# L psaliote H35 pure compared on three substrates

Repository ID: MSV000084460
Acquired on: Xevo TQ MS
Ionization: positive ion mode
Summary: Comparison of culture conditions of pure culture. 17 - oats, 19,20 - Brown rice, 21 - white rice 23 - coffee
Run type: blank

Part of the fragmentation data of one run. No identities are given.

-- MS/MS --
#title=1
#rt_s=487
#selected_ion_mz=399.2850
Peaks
    187.147 | 50
    192.984 | 53
    203.142 | 100
    203.172 | 57
    241.196 | 54
    292.763 | 57
    303.259 | 50
    372.177 | 68

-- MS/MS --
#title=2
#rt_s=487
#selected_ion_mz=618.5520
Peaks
    95.088 | 34
    109.065 | 52
    116.058 | 43
    121.103 | 65
    123.117 | 32
    134.107 | 28
    147.115 | 36
    147.124 | 49
    161.118 | 50
    163.151 | 63
    169.116 | 29
    173.132 | 69
    187.154 | 30
    220.070 | 29
    235.024 | 38
    243.211 | 90
    261.225 | 93
    262.215 | 28
    265.246 | 54
    279.234 | 52
    280.241 | 29
    335.142 | 33
    335.157 | 40
    339.289 | 71
    377.358 | 38
    473.360 | 39
    509.489 | 34
    527.483 | 81
    528.479 | 73
    545.493 | 65
    547.500 | 53
    599.514 | 60
    600.516 | 65
    601.511 | 100
    602.517 | 53
    602.545 | 28

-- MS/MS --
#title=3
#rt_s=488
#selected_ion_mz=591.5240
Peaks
    81.071 | 34
    85.099 | 20
    97.105 | 72
    111.118 | 52
    133.046 | 28
    137.134 | 19
    157.011 | 25
    163.061 | 33
    178.159 | 28
    188.151 | 19
    195.139 | 26
    219.185 | 58
    237.183 | 40
    243.214 | 34
    261.220 | 51
    264.244 | 19
    264.274 | 55
    307.172 | 31
    311.102 | 24
    313.278 | 49
    334.264 | 26
    335.261 | 24
    353.270 | 100
    387.172 | 21
    402.081 | 95
    423.220 | 22
    463.264 | 29
    493.240 | 27
    507.377 | 20
    519.436 | 21
    521.167 | 32
    536.352 | 31
    548.211 | 29
    552.342 | 21
    573.491 | 29
    576.666 | 87

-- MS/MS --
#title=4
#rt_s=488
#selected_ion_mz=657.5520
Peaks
    319.236 | 56
    335.144 | 100
    375.246 | 75
    618.390 | 94
    655.500 | 80

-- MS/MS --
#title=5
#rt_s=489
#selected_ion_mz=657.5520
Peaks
    319.226 | 45
    319.364 | 25
    335.156 | 24
    336.150 | 27
    375.249 | 100
    376.253 | 27
    655.452 | 32
    655.487 | 62

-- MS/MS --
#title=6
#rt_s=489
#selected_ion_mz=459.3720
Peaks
    135.076 | 6
    139.075 | 8
    151.075 | 12
    159.111 | 20
    163.151 | 14
    165.096 | 26
    167.091 | 7
    171.118 | 5
    177.091 | 6
    179.103 | 7
    189.125 | 9
    189.163 | 11
    195.072 | 5
    203.099 | 19
    203.112 | 12
    205.115 | 6
    217.122 | 25
    219.134 | 8
    219.144 | 14
    225.044 | 11
    231.133 | 18
    231.151 | 6
    245.150 | 7
    290.291 | 6
    337.290 | 6
    413.184 | 14
    417.053 | 7
    421.314 | 6
    422.296 | 6
    423.328 | 8
    427.360 | 83
    427.424 | 7
    428.366 | 14
    429.377 | 6
    430.261 | 5
    459.372 | 100

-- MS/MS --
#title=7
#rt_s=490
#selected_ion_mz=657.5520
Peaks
    319.218 | 65
    321.243 | 67
    335.150 | 54
    375.237 | 44
    375.256 | 100
    655.482 | 92

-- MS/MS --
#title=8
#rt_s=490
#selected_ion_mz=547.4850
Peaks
    67.055 | 15
    81.073 | 37
    95.089 | 61
    107.088 | 17
    109.102 | 52
    113.096 | 33
    121.085 | 33
    135.123 | 37
    137.098 | 15
    165.131 | 54
    211.198 | 20
    238.113 | 41
    245.229 | 25
    251.313 | 15
    261.218 | 29
    263.227 | 48
    263.243 | 31
    264.245 | 14
    269.248 | 18
    285.245 | 32
    286.257 | 15
    295.220 | 14
    297.239 | 22
    308.207 | 22
    311.293 | 23
    325.032 | 15
    336.124 | 31
    425.285 | 18
    425.300 | 22
    427.282 | 20
    477.157 | 100
    481.170 | 15
    487.355 | 35
    506.160 | 23
    509.560 | 65
    532.406 | 17

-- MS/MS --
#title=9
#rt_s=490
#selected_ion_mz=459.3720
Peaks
    157.101 | 7
    165.085 | 14
    165.097 | 17
    171.016 | 7
    175.110 | 7
    177.088 | 17
    177.101 | 8
    177.134 | 13
    187.124 | 9
    189.131 | 6
    201.136 | 7
    203.103 | 6
    203.148 | 25
    216.122 | 8
    217.107 | 20
    219.139 | 8
    221.143 | 6
    229.167 | 6
    230.132 | 6
    231.140 | 100
    232.136 | 7
    233.151 | 10
    273.193 | 15
    274.223 | 9
    286.252 | 9
    293.178 | 6
    317.253 | 9
    358.177 | 8
    363.168 | 26
    367.326 | 14
    410.354 | 24
    425.277 | 8
    427.359 | 70
    428.361 | 46
    429.711 | 7
    459.370 | 10

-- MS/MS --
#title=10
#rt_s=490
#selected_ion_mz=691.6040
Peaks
    95.088 | 27
    149.027 | 34
    321.235 | 24
    351.247 | 100
    381.305 | 25
    407.264 | 96
    407.285 | 70
    410.293 | 37
    615.490 | 30
    666.524 | 31

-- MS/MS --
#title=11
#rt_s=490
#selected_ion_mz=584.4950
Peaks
    97.097 | 7
    199.056 | 8
    245.103 | 39
    252.196 | 6
    259.243 | 7
    261.215 | 10
    274.178 | 18
    283.261 | 6
    301.219 | 27
    304.257 | 21
    304.272 | 50
    305.267 | 8
    305.284 | 6
    306.280 | 59
    308.292 | 46
    308.306 | 19
    322.267 | 21
    324.281 | 9
    325.219 | 6
    326.287 | 19
    326.311 | 9
    328.317 | 9
    362.284 | 6
    393.360 | 7
    435.332 | 9
    474.308 | 100
    474.362 | 6
    475.310 | 57
    513.426 | 8
    528.359 | 9
    530.361 | 65
    530.389 | 33
    531.374 | 25
    561.120 | 6
    568.508 | 7
    569.508 | 6

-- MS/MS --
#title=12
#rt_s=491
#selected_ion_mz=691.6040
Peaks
    337.232 | 19
    351.251 | 100
    381.266 | 18
    407.275 | 37
    603.420 | 23
    653.409 | 24

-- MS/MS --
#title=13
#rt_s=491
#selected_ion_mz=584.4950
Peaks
    80.050 | 7
    109.099 | 10
    156.074 | 12
    199.151 | 7
    263.217 | 6
    285.249 | 7
    301.224 | 37
    302.196 | 16
    303.008 | 6
    303.224 | 9
    304.263 | 49
    306.281 | 56
    307.286 | 10
    308.292 | 43
    309.282 | 37
    322.282 | 9
    324.295 | 13
    326.305 | 29
    348.295 | 8
    371.222 | 8
    471.294 | 7
    474.309 | 93
    474.334 | 17
    475.305 | 26
    475.325 | 16
    476.298 | 6
    505.149 | 14
    516.355 | 10
    525.287 | 10
    527.350 | 11
    527.381 | 15
    528.335 | 28
    528.383 | 7
    530.383 | 100
    530.431 | 8
    531.375 | 9

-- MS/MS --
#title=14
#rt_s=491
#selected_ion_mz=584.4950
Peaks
    109.103 | 7
    119.088 | 9
    177.162 | 4
    228.181 | 7
    301.215 | 11
    302.217 | 6
    303.232 | 5
    304.262 | 62
    305.270 | 28
    306.285 | 43
    307.280 | 15
    307.297 | 9
    308.295 | 44
    309.105 | 7
    309.291 | 9
    322.277 | 7
    324.288 | 8
    326.295 | 9
    326.322 | 11
    371.234 | 10
    402.378 | 7
    418.230 | 7
    474.260 | 5
    474.312 | 100
    475.291 | 5
    475.316 | 25
    475.335 | 6
    476.313 | 8
    489.454 | 6
    494.393 | 8
    527.364 | 13
    528.366 | 6
    530.376 | 35
    530.580 | 6
    531.388 | 5
    545.460 | 5

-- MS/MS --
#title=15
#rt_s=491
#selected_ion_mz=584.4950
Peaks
    133.085 | 16
    191.182 | 8
    261.112 | 6
    265.072 | 5
    269.155 | 6
    298.267 | 12
    301.221 | 26
    302.220 | 5
    304.263 | 59
    305.236 | 5
    305.269 | 13
    306.269 | 13
    307.281 | 7
    308.291 | 62
    322.270 | 7
    323.274 | 5
    324.285 | 13
    326.290 | 5
    327.324 | 6
    367.132 | 8
    418.260 | 6
    471.304 | 26
    474.268 | 5
    474.314 | 100
    475.314 | 46
    475.347 | 10
    476.325 | 9
    489.453 | 6
    505.146 | 5
    512.305 | 9
    530.354 | 38
    530.373 | 94
    531.359 | 8
    531.388 | 8
    540.424 | 9
    581.562 | 5

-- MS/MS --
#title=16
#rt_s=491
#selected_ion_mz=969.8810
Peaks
    353.232 | 44
    373.216 | 17
    640.496 | 19
    672.481 | 24
    673.502 | 82
    687.471 | 37
    687.496 | 47
    688.477 | 37
    689.501 | 19
    967.715 | 100

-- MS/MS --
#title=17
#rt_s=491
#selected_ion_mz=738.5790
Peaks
    91.056 | 1
    109.105 | 3
    113.097 | 2
    117.031 | 2
    165.089 | 2
    201.057 | 2
    203.183 | 1
    247.057 | 1
    248.155 | 2
    255.232 | 1
    262.264 | 3
    269.173 | 3
    271.229 | 10
    273.185 | 9
    287.206 | 2
    306.272 | 6
    317.243 | 5
    319.256 | 1
    339.202 | 1
    341.174 | 2
    367.359 | 2
    445.305 | 2
    459.333 | 2
    465.368 | 2
    583.498 | 1
    591.252 | 2
    597.485 | 100
    597.816 | 2
    598.455 | 5
    598.490 | 35
    598.721 | 5
    599.503 | 13
    611.468 | 1
    663.277 | 4
    691.543 | 3
    738.585 | 3

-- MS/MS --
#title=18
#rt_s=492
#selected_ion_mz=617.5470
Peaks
    79.054 | 74
    81.068 | 69
    81.075 | 38
    93.069 | 60
    105.130 | 59
    107.056 | 79
    121.102 | 63
    133.105 | 33
    135.120 | 29
    147.115 | 59
    149.092 | 72
    149.130 | 46
    161.142 | 40
    173.132 | 39
    177.164 | 29
    223.184 | 49
    231.212 | 51
    243.206 | 88
    255.198 | 37
    261.224 | 88
    265.254 | 51
    277.219 | 49
    278.222 | 64
    279.233 | 74
    279.349 | 38
    289.251 | 40
    291.188 | 32
    338.158 | 38
    340.286 | 78
    341.297 | 53
    460.408 | 35
    525.460 | 49
    577.470 | 41
    599.503 | 100
    600.498 | 35
    602.505 | 46

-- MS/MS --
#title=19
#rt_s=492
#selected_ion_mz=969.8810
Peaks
    319.217 | 35
    353.224 | 45
    354.227 | 17
    638.466 | 33
    671.485 | 22
    673.496 | 91
    673.529 | 18
    674.512 | 41
    687.486 | 41
    688.489 | 100
    967.739 | 38

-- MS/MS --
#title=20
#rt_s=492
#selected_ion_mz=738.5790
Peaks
    121.103 | 5
    124.989 | 2
    131.078 | 2
    131.086 | 2
    133.104 | 3
    137.136 | 2
    149.059 | 3
    159.117 | 4
    187.036 | 3
    201.171 | 2
    259.159 | 2
    297.080 | 2
    299.195 | 1
    306.281 | 3
    317.240 | 2
    327.228 | 3
    339.284 | 2
    365.285 | 3
    367.295 | 2
    405.110 | 3
    479.374 | 2
    555.102 | 2
    575.445 | 2
    597.488 | 100
    597.549 | 3
    598.490 | 65
    598.761 | 3
    599.495 | 9
    600.358 | 2
    600.500 | 2
    600.536 | 2
    613.452 | 2
    614.474 | 2
    619.251 | 2
    684.502 | 4
    738.578 | 3

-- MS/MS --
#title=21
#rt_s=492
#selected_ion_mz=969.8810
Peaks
    353.231 | 38
    393.263 | 23
    639.499 | 24
    672.510 | 20
    673.495 | 100
    674.503 | 34
    674.552 | 20
    687.484 | 57
    688.464 | 29
    915.171 | 21
    967.696 | 42
    967.741 | 70

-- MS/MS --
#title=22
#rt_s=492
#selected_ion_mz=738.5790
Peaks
    55.053 | 2
    93.069 | 3
    121.102 | 2
    132.902 | 2
    135.118 | 1
    145.102 | 3
    161.138 | 4
    163.031 | 2
    184.078 | 4
    197.062 | 4
    247.158 | 2
    262.265 | 2
    269.076 | 3
    304.244 | 2
    321.203 | 1
    335.248 | 3
    335.262 | 3
    384.297 | 3
    401.194 | 2
    409.355 | 4
    442.253 | 2
    460.340 | 3
    468.375 | 2
    478.303 | 2
    483.371 | 2
    502.038 | 3
    597.486 | 100
    597.813 | 1
    598.029 | 2
    598.486 | 36
    598.512 | 15
    599.494 | 5
    599.564 | 2
    605.449 | 2
    614.466 | 3
    738.577 | 3

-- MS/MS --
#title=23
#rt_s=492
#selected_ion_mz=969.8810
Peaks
    337.237 | 28
    639.489 | 25
    653.469 | 40
    672.498 | 52
    673.478 | 36
    673.498 | 96
    674.540 | 36
    687.475 | 65
    967.717 | 100

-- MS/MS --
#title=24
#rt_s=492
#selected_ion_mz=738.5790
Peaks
    81.071 | 4
    83.086 | 2
    119.081 | 3
    123.122 | 2
    131.084 | 2
    137.126 | 2
    145.028 | 4
    173.128 | 3
    177.052 | 2
    205.052 | 3
    258.192 | 2
    261.223 | 2
    263.230 | 2
    304.264 | 2
    306.268 | 5
    311.080 | 4
    337.267 | 4
    371.339 | 4
    441.260 | 3
    458.273 | 3
    467.364 | 2
    541.463 | 5
    585.447 | 2
    591.501 | 2
    592.005 | 2
    597.483 | 100
    597.542 | 6
    598.489 | 51
    599.485 | 3
    599.506 | 6
    600.490 | 2
    627.477 | 4
    639.646 | 2
    695.675 | 3
    719.535 | 5
    738.590 | 3

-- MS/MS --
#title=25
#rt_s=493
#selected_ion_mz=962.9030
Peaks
    71.998 | 16
    111.089 | 10
    121.108 | 10
    145.101 | 9
    175.110 | 11
    189.136 | 11
    206.254 | 20
    225.972 | 12
    242.191 | 15
    246.231 | 15
    279.230 | 9
    339.271 | 33
    351.236 | 18
    397.314 | 13
    431.507 | 12
    489.355 | 15
    492.383 | 18
    498.357 | 16
    507.365 | 60
    512.361 | 9
    515.431 | 11
    531.400 | 24
    547.400 | 100
    613.464 | 33
    613.520 | 11
    615.501 | 32
    616.503 | 21
    631.479 | 15
    647.484 | 10
    665.444 | 15
    679.486 | 18
    702.522 | 15
    779.478 | 19
    793.490 | 20
    833.478 | 10
    947.643 | 17

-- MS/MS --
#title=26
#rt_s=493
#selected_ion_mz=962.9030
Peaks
    83.045 | 15
    95.083 | 10
    97.065 | 12
    151.095 | 11
    184.103 | 10
    227.123 | 10
    243.214 | 15
    279.232 | 12
    279.271 | 11
    295.231 | 10
    335.219 | 16
    337.282 | 11
    351.263 | 10
    423.260 | 15
    489.361 | 11
    491.371 | 100
    491.398 | 12
    492.373 | 24
    493.340 | 12
    506.364 | 10
    507.372 | 48
    517.410 | 11
    531.289 | 12
    531.409 | 74
    547.398 | 49
    597.468 | 14
    614.489 | 14
    615.501 | 37
    616.492 | 28
    629.460 | 11
    629.478 | 20
    631.485 | 27
    632.508 | 13
    669.494 | 22
    809.637 | 11
    812.699 | 33

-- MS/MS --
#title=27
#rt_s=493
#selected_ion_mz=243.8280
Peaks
    135.113 | 26
    147.115 | 16
    161.086 | 13
    164.998 | 21
    173.135 | 32
    175.149 | 33
    185.110 | 100
    187.148 | 25
    203.035 | 21
    203.100 | 13
    204.003 | 63
    217.108 | 14
    242.288 | 40

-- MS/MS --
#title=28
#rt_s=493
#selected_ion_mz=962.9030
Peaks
    147.120 | 21
    149.132 | 20
    204.147 | 25
    261.216 | 34
    277.218 | 33
    278.214 | 17
    279.224 | 42
    335.261 | 20
    337.276 | 17
    353.274 | 50
    373.249 | 32
    489.346 | 31
    490.363 | 16
    491.381 | 100
    507.371 | 74
    513.416 | 15
    517.411 | 15
    530.413 | 23
    531.405 | 49
    547.381 | 25
    547.405 | 16
    597.491 | 22
    612.477 | 32
    613.482 | 19
    615.482 | 15
    615.521 | 56
    616.513 | 47
    629.480 | 40
    632.508 | 39
    633.464 | 22
    682.443 | 29
    683.457 | 15
    793.552 | 16
    825.559 | 20
    875.589 | 17
    943.670 | 20

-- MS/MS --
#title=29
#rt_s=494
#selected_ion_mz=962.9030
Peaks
    83.088 | 43
    91.054 | 39
    95.088 | 20
    105.061 | 32
    151.109 | 23
    185.127 | 22
    204.146 | 22
    277.216 | 22
    337.265 | 29
    337.282 | 24
    339.295 | 26
    441.369 | 70
    487.339 | 20
    491.354 | 34
    491.380 | 34
    493.388 | 19
    530.385 | 21
    531.399 | 20
    547.414 | 57
    548.405 | 24
    613.469 | 62
    614.484 | 28
    615.485 | 88
    615.505 | 90
    616.505 | 22
    653.465 | 100
    668.466 | 20
    681.441 | 22
    725.647 | 40
    725.778 | 22
    759.451 | 37
    836.585 | 25
    837.576 | 43
    876.625 | 32
    893.883 | 27
    910.724 | 27

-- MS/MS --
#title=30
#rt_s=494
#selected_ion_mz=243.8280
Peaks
    73.029 | 20
    114.957 | 26
    145.106 | 86
    155.072 | 23
    162.134 | 65
    163.004 | 100
    171.114 | 20
    189.102 | 21
    201.050 | 26
    203.096 | 56
    206.034 | 21
    225.165 | 26

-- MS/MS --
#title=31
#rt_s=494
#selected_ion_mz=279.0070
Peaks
    67.059 | 6
    81.073 | 16
    93.073 | 15
    94.076 | 14
    95.087 | 11
    105.067 | 5
    109.102 | 19
    121.102 | 7
    123.115 | 17
    131.089 | 10
    133.105 | 6
    135.113 | 5
    137.128 | 14
    145.105 | 13
    147.110 | 15
    151.143 | 5
    173.130 | 6
    187.150 | 8
    187.217 | 5
    201.047 | 100
    201.158 | 8
    202.040 | 6
    202.053 | 13
    206.161 | 10
    209.155 | 5
    223.174 | 12
    233.224 | 6
    234.230 | 5
    237.191 | 8
    243.206 | 5
    244.210 | 5
    245.220 | 4
    261.221 | 10

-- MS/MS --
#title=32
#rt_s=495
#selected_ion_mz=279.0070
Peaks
    67.058 | 8
    81.072 | 32
    92.063 | 6
    95.089 | 14
    109.103 | 25
    121.098 | 6
    122.108 | 7
    131.088 | 11
    135.114 | 6
    137.129 | 30
    139.110 | 5
    163.155 | 8
    173.140 | 10
    175.993 | 5
    193.056 | 11
    201.046 | 100
    202.044 | 12
    221.104 | 9
    238.179 | 5
    243.214 | 7
    261.217 | 8
    262.229 | 11

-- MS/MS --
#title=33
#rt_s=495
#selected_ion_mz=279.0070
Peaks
    81.072 | 34
    95.082 | 34
    109.100 | 10
    110.109 | 11
    123.116 | 12
    137.132 | 16
    149.135 | 7
    151.154 | 13
    177.133 | 7
    195.132 | 6
    201.044 | 100
    201.163 | 7
    202.046 | 7
    237.183 | 17
    243.204 | 15
    255.160 | 8
    261.223 | 33
    262.218 | 13

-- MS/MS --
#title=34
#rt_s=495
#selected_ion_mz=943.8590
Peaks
    109.100 | 37
    110.092 | 43
    158.102 | 100
    223.147 | 20
    227.134 | 32
    259.952 | 60
    276.197 | 28
    351.218 | 30
    353.233 | 38
    354.235 | 20
    385.187 | 77
    406.290 | 22
    424.882 | 33
    465.552 | 60
    484.192 | 20
    517.739 | 25
    531.414 | 33
    545.650 | 42
    564.351 | 37
    582.485 | 24
    613.491 | 30
    614.489 | 40
    647.443 | 30
    647.484 | 75
    649.277 | 56
    661.470 | 25
    665.483 | 20
    696.551 | 36
    721.435 | 27
    752.143 | 24
    757.165 | 25
    793.591 | 36
    833.841 | 30
    869.432 | 23
    941.669 | 30
    941.716 | 42

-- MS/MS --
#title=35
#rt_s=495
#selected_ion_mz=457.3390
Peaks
    146.863 | 29
    149.094 | 36
    177.097 | 47
    187.150 | 56
    189.136 | 51
    204.067 | 35
    224.163 | 28
    236.165 | 80
    245.221 | 33
    251.040 | 44
    285.091 | 97
    285.105 | 81
    306.115 | 49
    376.833 | 29
    383.796 | 51
    403.236 | 33
    411.167 | 100
    415.276 | 31
    419.338 | 31
    428.362 | 84
    429.383 | 31
    442.369 | 58
    442.389 | 50

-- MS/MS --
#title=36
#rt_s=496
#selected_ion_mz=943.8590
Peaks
    165.092 | 32
    185.010 | 66
    186.134 | 39
    278.213 | 59
    321.255 | 46
    337.239 | 68
    351.210 | 34
    353.219 | 70
    353.238 | 99
    354.237 | 44
    355.292 | 37
    393.179 | 54
    471.751 | 54
    473.361 | 66
    483.047 | 32
    505.438 | 46
    595.495 | 37
    613.479 | 71
    614.472 | 100
    615.483 | 34
    647.463 | 93
    647.488 | 39
    649.417 | 63
    649.475 | 54
    687.484 | 56
    688.493 | 39
    766.437 | 49
    785.555 | 32
    801.573 | 68
    809.637 | 39
    839.592 | 49
    871.742 | 32
    904.195 | 37
    941.695 | 41
    941.823 | 32

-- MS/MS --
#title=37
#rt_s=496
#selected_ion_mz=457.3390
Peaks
    97.105 | 24
    112.996 | 27
    121.108 | 21
    187.014 | 25
    246.130 | 25
    285.096 | 55
    287.203 | 37
    288.279 | 23
    345.279 | 42
    363.172 | 53
    403.226 | 58
    403.248 | 33
    404.797 | 22
    411.162 | 100
    417.175 | 48
    418.252 | 48
    421.237 | 27
    427.353 | 22
    428.370 | 47

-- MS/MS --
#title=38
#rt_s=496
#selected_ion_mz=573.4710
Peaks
    89.063 | 39
    93.072 | 37
    107.082 | 26
    119.088 | 24
    143.082 | 34
    161.129 | 40
    198.079 | 53
    213.158 | 32
    265.275 | 23
    307.225 | 40
    313.263 | 29
    317.211 | 95
    318.212 | 100
    318.241 | 45
    319.221 | 64
    343.192 | 56
    362.796 | 52
    363.783 | 84
    374.261 | 27
    400.983 | 24
    433.356 | 71
    439.180 | 26
    461.330 | 35
    463.365 | 21
    499.440 | 64
    527.452 | 60
    531.483 | 74
    557.484 | 32

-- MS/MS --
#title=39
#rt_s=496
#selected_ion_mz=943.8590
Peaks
    145.095 | 22
    239.016 | 22
    241.190 | 33
    243.221 | 19
    248.160 | 22
    277.211 | 19
    278.219 | 47
    333.254 | 27
    353.226 | 36
    385.171 | 21
    386.190 | 33
    463.188 | 33
    518.392 | 26
    545.495 | 32
    555.451 | 23
    573.492 | 55
    597.517 | 40
    613.474 | 85
    614.473 | 23
    637.481 | 21
    643.467 | 100
    646.318 | 32
    648.352 | 32
    649.440 | 19
    657.497 | 19
    657.557 | 40
    667.464 | 33
    682.370 | 21
    687.471 | 22
    688.474 | 29
    689.499 | 38
    696.431 | 27
    783.574 | 23
    800.615 | 24
    816.231 | 27
    904.837 | 35

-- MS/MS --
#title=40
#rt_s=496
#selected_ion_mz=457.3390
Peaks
    131.082 | 32
    133.093 | 38
    136.086 | 40
    148.124 | 100
    193.156 | 28
    203.110 | 53
    217.106 | 25
    244.266 | 40
    285.100 | 83
    286.110 | 38
    291.100 | 38
    301.173 | 24
    311.102 | 34
    311.122 | 32
    312.113 | 68
    363.174 | 25
    411.167 | 89
    414.354 | 30
    415.242 | 25
    417.354 | 64
    418.242 | 25
    428.376 | 64
    429.370 | 66
    438.366 | 32
    442.382 | 36
